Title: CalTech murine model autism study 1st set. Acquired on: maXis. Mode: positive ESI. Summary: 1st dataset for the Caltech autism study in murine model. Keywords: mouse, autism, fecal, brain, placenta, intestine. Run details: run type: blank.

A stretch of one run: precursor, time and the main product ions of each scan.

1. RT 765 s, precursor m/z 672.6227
High: m/z 672.6263
Mid: m/z 669.4418, 670.6210
Low: m/z 87.0420, 118.0944, 149.0194, 157.1184, 210.0243, 284.8128, 293.2023, 311.1888, 389.2795, 399.3400, 575.5020, 580.5905, 621.2823, 629.0389, 633.4081, 649.5560, 652.4557, 670.2231, 670.4950

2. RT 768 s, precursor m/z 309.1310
High: m/z 309.1307
Mid: m/z 80.9459, 82.9438, 107.9656, 132.9853, 135.0101, 140.9064, 173.1096, 175.9408, 186.8884, 243.9686, 273.2266, 307.1561
Low: m/z 284.9028

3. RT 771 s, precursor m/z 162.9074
High: m/z 162.9054
Mid: m/z 94.0647, 116.9509, 117.9835, 157.9791

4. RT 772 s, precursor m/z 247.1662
High: m/z 124.0873, 247.1693
Mid: m/z 76.0108, 82.9458, 111.0995, 135.0039, 148.0623, 151.0675, 159.0865, 165.1127, 185.8934, 186.9426, 211.0004, 212.8736, 219.9115, 226.1818, 232.8751, 235.8913

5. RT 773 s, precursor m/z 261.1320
High: m/z 261.1336
Mid: m/z 90.9785, 92.9765, 135.0780
Low: m/z 175.9740, 177.0882, 203.0990, 220.8619, 237.9017, 240.9941, 259.1152

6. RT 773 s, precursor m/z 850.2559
High: m/z 223.0640, 266.9982, 285.0106, 299.0653, 355.0697, 356.0698, 357.0709, 371.1021, 372.1001, 373.1014, 429.0905, 445.1225, 850.2523
Mid: m/z 80.9482, 149.0497, 207.0348, 281.0542, 359.0271, 446.1248, 447.1156, 519.1469, 672.6234

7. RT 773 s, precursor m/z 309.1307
High: m/z 309.1297
Mid: m/z 82.9442, 97.0918, 133.9747, 158.9678, 177.0910, 179.9674, 190.8989, 192.9589, 203.0000, 222.1163, 242.8432, 249.1089, 250.0459, 251.1533, 256.8829, 258.8651, 274.0859, 293.1835, 307.1491

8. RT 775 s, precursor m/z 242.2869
High: m/z 90.9767, 133.9742, 162.9643, 172.9097, 182.8947, 184.8884, 186.1299, 192.8757, 240.2172

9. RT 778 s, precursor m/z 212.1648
High: m/z 130.0880, 212.1661
Mid: m/z 82.9463, 112.0783, 152.1517, 154.1878, 154.9493, 209.0896

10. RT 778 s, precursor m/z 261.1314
High: m/z 261.1318
Mid: m/z 80.9516, 137.0607, 174.1162, 184.8935, 206.1174, 212.8764, 215.2181, 220.8618, 228.8674, 233.8964, 238.8814, 243.8786

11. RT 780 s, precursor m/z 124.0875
High: m/z 124.0875
Low: m/z 78.0341

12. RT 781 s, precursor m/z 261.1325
High: m/z 261.1322
Mid: m/z 80.9459, 135.0054, 174.1092, 203.1283, 215.8912, 229.1305
Low: m/z 159.0823, 164.1011, 184.8809, 189.1085, 205.1495, 219.1678, 233.8935, 234.8655, 245.1589, 246.1529

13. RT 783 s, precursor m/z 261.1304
High: m/z 261.1273
Mid: m/z 80.9445, 90.9763, 124.0843, 132.0541, 147.9627, 165.1177, 175.9209, 181.0007, 206.1133, 215.8929, 239.0517

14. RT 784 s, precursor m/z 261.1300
High: m/z 261.1336
Mid: m/z 80.9475, 90.9764, 121.0625, 124.0949, 134.9988, 135.0783, 168.9111, 177.0965, 189.0889, 190.9838, 218.8902, 220.1707, 234.9057, 243.8596, 244.8795, 255.8935
Low: m/z 170.8697, 201.1586

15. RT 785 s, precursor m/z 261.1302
High: m/z 261.1298
Mid: m/z 80.9457, 135.0052, 154.9902, 175.8952, 187.0747, 203.0631, 206.1131, 209.8841, 218.8497, 220.8615, 221.8729, 233.9007, 243.1389, 243.8834, 259.1165
Low: m/z 90.9731, 203.0919, 236.8854

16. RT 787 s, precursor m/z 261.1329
High: m/z 261.1323
Mid: m/z 80.9482, 121.9582, 123.0401, 137.0593, 161.0989, 164.1123, 175.0268, 193.8829, 217.1670, 237.8897
Low: m/z 116.9685, 116.9805, 127.0302, 128.0564, 184.8852, 185.8916, 215.8866, 222.8627, 227.0500, 243.8841, 244.8874

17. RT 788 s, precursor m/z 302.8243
High: m/z 161.9715, 162.9050, 212.2343
Mid: m/z 80.9477, 90.9759, 133.9259, 163.0125, 195.8715, 211.0556, 221.8813, 233.8833, 234.8947, 236.8908, 237.8784, 241.9930, 264.8474, 277.9091, 279.9035, 284.8198, 284.8925, 284.9189, 302.8233

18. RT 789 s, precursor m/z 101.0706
High: m/z 101.0706
Mid: m/z 89.0023, 98.0073
Low: m/z 94.0044, 97.0092

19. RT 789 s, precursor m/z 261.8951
High: m/z 80.9492, 133.9677, 135.9245, 171.0805, 182.9149, 184.8861, 193.8712, 199.1098, 211.8870, 221.9847, 233.9082, 238.8733, 245.1575, 245.8844, 251.8936, 256.8896, 260.1387, 260.1687
Mid: m/z 215.8932

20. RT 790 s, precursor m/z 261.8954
High: m/z 119.0876, 135.0050, 189.0905, 197.9252, 202.0600, 207.8862, 219.9303, 219.9856, 220.1707, 237.8634, 243.8844, 260.2468
Mid: m/z 196.9917

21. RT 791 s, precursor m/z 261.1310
High: m/z 261.1292
Mid: m/z 80.9471, 115.9638, 116.9767, 121.0658, 134.0929, 135.0030, 175.8943, 184.8859, 203.8910, 210.8775, 219.9908, 228.8808, 237.9046, 241.8922, 243.8812, 248.7182, 255.8911
Low: m/z 238.8781

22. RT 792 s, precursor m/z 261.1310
High: m/z 261.1317
Mid: m/z 117.9563, 136.0794, 136.9174, 230.8738, 230.8898, 231.8609, 233.8997, 234.9004, 235.8979, 236.8872, 239.8757, 242.8770, 243.8852, 255.8796
Low: m/z 133.9700, 210.8848

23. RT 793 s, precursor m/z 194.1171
High: m/z 194.1200
Mid: m/z 123.0899, 126.0260, 134.9720, 135.0013, 135.0438, 152.9336, 154.9323, 158.0803, 170.9358, 172.9685, 174.9759, 176.0808, 177.1346
Low: m/z 137.0258

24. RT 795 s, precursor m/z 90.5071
High: m/z 88.0040
Mid: m/z 87.0099
Low: m/z 79.0078

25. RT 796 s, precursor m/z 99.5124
High: m/z 88.0047, 97.0097
Mid: m/z 78.9991, 93.0026, 94.9786, 96.0103, 98.0083
Low: m/z 89.0016, 92.9310, 92.9480

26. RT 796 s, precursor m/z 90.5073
High: m/z 78.9998, 88.0034
Mid: m/z 83.9968, 89.0033
Low: m/z 87.0026

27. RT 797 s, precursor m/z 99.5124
High: m/z 88.0041, 97.0097
Mid: m/z 78.9994, 89.0035, 97.1262, 98.0061
Low: m/z 74.9330, 78.9824, 79.0167, 79.9935, 92.9473, 93.0035, 94.9336, 97.0417

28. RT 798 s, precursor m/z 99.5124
High: m/z 88.0050, 97.0093
Mid: m/z 78.9987, 89.0036, 97.1365, 98.0055
Low: m/z 74.9383, 80.0548, 84.9462, 84.9954, 87.0062, 88.9578, 92.9486, 96.0111

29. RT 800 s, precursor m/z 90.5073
High: m/z 87.0042, 88.0043
Mid: m/z 78.0005, 78.9986, 79.0169, 83.9965, 89.0019
Low: m/z 79.9965

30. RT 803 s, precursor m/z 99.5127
High: m/z 87.0045, 88.0039, 96.0095, 97.0099
Mid: m/z 78.9986, 79.9968, 90.9828, 91.0055, 98.0089
Low: m/z 81.9550, 82.9997, 88.0240, 95.0116

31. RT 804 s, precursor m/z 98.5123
High: m/z 87.0045, 96.0096
Mid: m/z 77.9979, 88.0050, 88.0198, 88.9546, 95.0107, 96.9802, 97.0089
Low: m/z 78.9993, 86.0063, 87.9952, 89.0044

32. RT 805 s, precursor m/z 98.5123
High: m/z 77.9994, 87.0037, 96.0096
Mid: m/z 78.9980, 82.0007, 82.9963, 83.9962, 86.9417, 88.0077, 88.0695, 89.0032, 90.0080, 91.0206, 97.0099
Low: m/z 87.0855, 90.9487, 95.0298

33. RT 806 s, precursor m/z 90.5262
High: m/z 87.0039
Mid: m/z 77.9987, 78.9988, 79.0195, 88.0051, 88.0230
Low: m/z 81.9981, 82.0157, 82.9971

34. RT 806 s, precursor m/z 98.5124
High: m/z 87.0047, 96.0088
Mid: m/z 77.9991, 86.0075, 88.0036, 97.0092
Low: m/z 77.0020, 82.9990, 87.1165, 90.9431, 90.9790, 95.0111, 96.0567

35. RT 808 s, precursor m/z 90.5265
High: m/z 87.0043
Mid: m/z 77.9993, 79.0179, 88.0052
Low: m/z 79.0001, 82.9978, 88.0220

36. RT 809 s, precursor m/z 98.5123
High: m/z 87.0048, 96.0100
Mid: m/z 77.9994, 82.9965, 86.0071, 95.0127
Low: m/z 88.0059, 90.9472, 92.0016

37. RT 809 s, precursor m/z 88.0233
High: m/z 77.9979, 86.0075
Mid: m/z 74.9351

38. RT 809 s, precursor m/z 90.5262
High: m/z 87.0044
Mid: m/z 77.9994, 88.0046, 88.0230
Low: m/z 78.0552, 79.0005, 79.0179, 80.0011, 82.9974, 83.9991, 86.0171, 87.0960, 89.0037

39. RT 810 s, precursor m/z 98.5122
High: m/z 87.0043, 96.0096
Mid: m/z 77.9991, 86.0076, 88.0035, 90.9465
Low: m/z 79.9991, 82.9947, 84.0038, 88.0255, 95.0136, 97.0092

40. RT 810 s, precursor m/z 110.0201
High: m/z 87.0043, 96.0092, 99.0129
Mid: m/z 77.9991, 82.9970, 86.0060, 95.0114, 97.0091, 99.9478, 110.0197
Low: m/z 77.0021, 87.0732, 90.0095, 90.9461, 98.0159, 107.0169, 108.0172

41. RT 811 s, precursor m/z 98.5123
High: m/z 87.0043, 96.0097
Mid: m/z 77.9990, 78.9992, 86.0076, 90.0096, 97.0092
Low: m/z 82.9961, 87.9884, 88.0066, 88.9534

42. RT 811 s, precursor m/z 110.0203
High: m/z 87.0043, 96.0099, 99.0129
Mid: m/z 77.9992, 86.0068
Low: m/z 77.0030, 81.9999, 82.9965, 88.0034, 90.0078, 90.9466, 95.0122, 95.0305, 97.0098, 98.0153, 99.9483, 100.0139, 105.0146, 108.0169

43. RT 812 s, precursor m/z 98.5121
High: m/z 87.0044, 96.0093
Mid: m/z 77.9986, 82.9958, 86.0071
Low: m/z 77.0014, 77.9708, 79.0011, 88.0023, 89.9627, 90.9492, 94.1039, 95.0117, 97.0095

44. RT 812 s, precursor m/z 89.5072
High: m/z 87.0045
Mid: m/z 77.9992, 86.0066
Low: m/z 79.0180, 82.9969, 88.0041

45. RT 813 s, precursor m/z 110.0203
High: m/z 77.9997, 87.0043, 96.0088, 99.0124
Mid: m/z 86.0074, 99.9477
Low: m/z 77.0001, 82.9964, 88.0069, 88.0211, 90.0083, 90.9472, 95.0127, 98.0103, 107.0173, 108.0176, 110.0190

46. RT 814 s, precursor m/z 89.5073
High: m/z 87.0043
Mid: m/z 77.9992
Low: m/z 86.0060, 88.0056

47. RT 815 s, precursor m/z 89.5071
High: m/z 87.0043
Mid: m/z 77.9985, 86.0069
Low: m/z 77.0016, 82.9972

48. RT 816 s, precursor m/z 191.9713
High: m/z 132.9583, 150.9357, 150.9684, 167.9513, 167.9773, 168.9476, 174.9844, 191.9710
Mid: m/z 100.9440, 131.9277, 131.9471, 132.9047, 133.0450, 133.9580, 142.9519, 149.9578, 164.9839, 169.9598, 173.9607, 173.9877, 184.9361, 185.9333

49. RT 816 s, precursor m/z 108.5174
High: m/z 86.0058, 87.0045, 96.0091
Mid: m/z 77.0039, 77.9989, 82.9976, 90.9491, 95.0126, 98.0136
Low: m/z 74.9770, 81.9999, 88.9530, 89.9921, 90.9202, 95.0340, 97.0117, 99.0138

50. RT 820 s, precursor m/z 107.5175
High: m/z 86.0061, 98.0127, 99.0077, 104.0210, 104.9968
Mid: m/z 88.9501, 90.9015, 93.0215, 99.9454, 100.9427

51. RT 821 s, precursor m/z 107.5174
High: m/z 77.0005, 77.9988, 86.0070, 95.0107, 97.9539, 104.0239
Mid: m/z 81.9967

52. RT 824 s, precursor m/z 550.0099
High: m/z 115.9599, 526.9948
Mid: m/z 133.9698, 286.0915, 296.3197, 321.9291, 324.1221, 342.9526, 367.7404, 367.8632, 391.4166, 427.1595, 429.0167, 464.7038, 466.8488, 474.4713, 480.2125, 497.3125, 525.9974, 527.5095, 527.9963, 538.5046

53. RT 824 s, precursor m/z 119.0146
High: m/z 108.0159, 113.9638, 119.0140
Mid: m/z 85.9449, 89.9572, 90.9470, 91.0533, 92.9624, 95.9591, 98.0114, 99.0095, 99.0755, 99.9563, 104.9405, 107.0171, 109.0162, 111.9694, 112.0026, 112.9780, 114.0221, 115.9993, 116.0254

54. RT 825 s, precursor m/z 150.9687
High: m/z 108.9608, 126.9716, 128.0234, 140.9506, 144.9838
Mid: m/z 102.9484, 105.9682, 109.9637, 110.0129, 113.9622, 116.0000, 123.0203, 124.0167, 125.9646, 128.9509, 131.9263, 131.9435, 132.0015, 140.0422, 141.9508, 142.9572, 146.9966

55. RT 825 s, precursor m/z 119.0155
High: m/z 108.0154, 116.0093, 119.0130
Mid: m/z 85.0059, 90.9045, 99.0039, 100.0097, 106.0113, 109.0076, 110.9134, 110.9750, 111.9677, 112.9771, 113.9607
Low: m/z 114.0188

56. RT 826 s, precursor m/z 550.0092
High: m/z 115.9599, 526.9972
Mid: m/z 131.9719, 133.9686, 229.9223, 325.8438, 423.7861, 478.3622, 515.7687, 527.4924, 528.9843, 537.5302, 538.5024
Low: m/z 116.9588, 230.9091, 301.1631, 321.9289, 417.6951, 432.8477, 517.9943, 526.0003, 545.9551

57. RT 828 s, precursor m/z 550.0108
High: m/z 115.9591, 526.9927
Mid: m/z 133.9703, 135.9747, 247.9424, 314.3810, 326.8950, 330.9744, 333.8742, 353.8313, 366.4301, 379.1547, 411.9614, 415.3311, 459.2983, 480.8334, 482.2446, 519.5155, 525.9978, 526.4919, 527.4984, 539.0067

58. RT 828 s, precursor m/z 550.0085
High: m/z 526.9931
Mid: m/z 115.9569, 133.9724, 525.9949, 527.4964, 527.9866, 538.5010, 539.0040
Low: m/z 113.9638, 175.9862, 247.9361, 250.9205, 256.9653, 314.9168, 327.8629, 356.9365, 465.5278, 470.9886, 517.9988, 520.2082, 526.9222, 539.5009

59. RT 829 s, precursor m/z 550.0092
High: m/z 526.9933
Mid: m/z 115.9578, 133.9693, 517.9909, 527.4944, 527.9933, 537.0006
Low: m/z 113.9600, 117.9591, 247.9379, 263.8544, 299.9352, 305.9441, 429.8949, 460.3091, 460.8535, 467.8260, 468.8694, 493.8430, 517.0087, 528.4830, 538.5022

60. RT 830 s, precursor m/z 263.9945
High: m/z 175.9753, 193.9879, 203.9750, 221.9833
Mid: m/z 132.9650, 173.0144, 174.9939, 176.9360, 180.9414, 187.0631, 200.9510, 202.8990, 208.8304, 208.9310, 210.0009, 215.8394, 227.9694, 228.9369, 240.9932, 250.9474, 254.8643, 262.1352
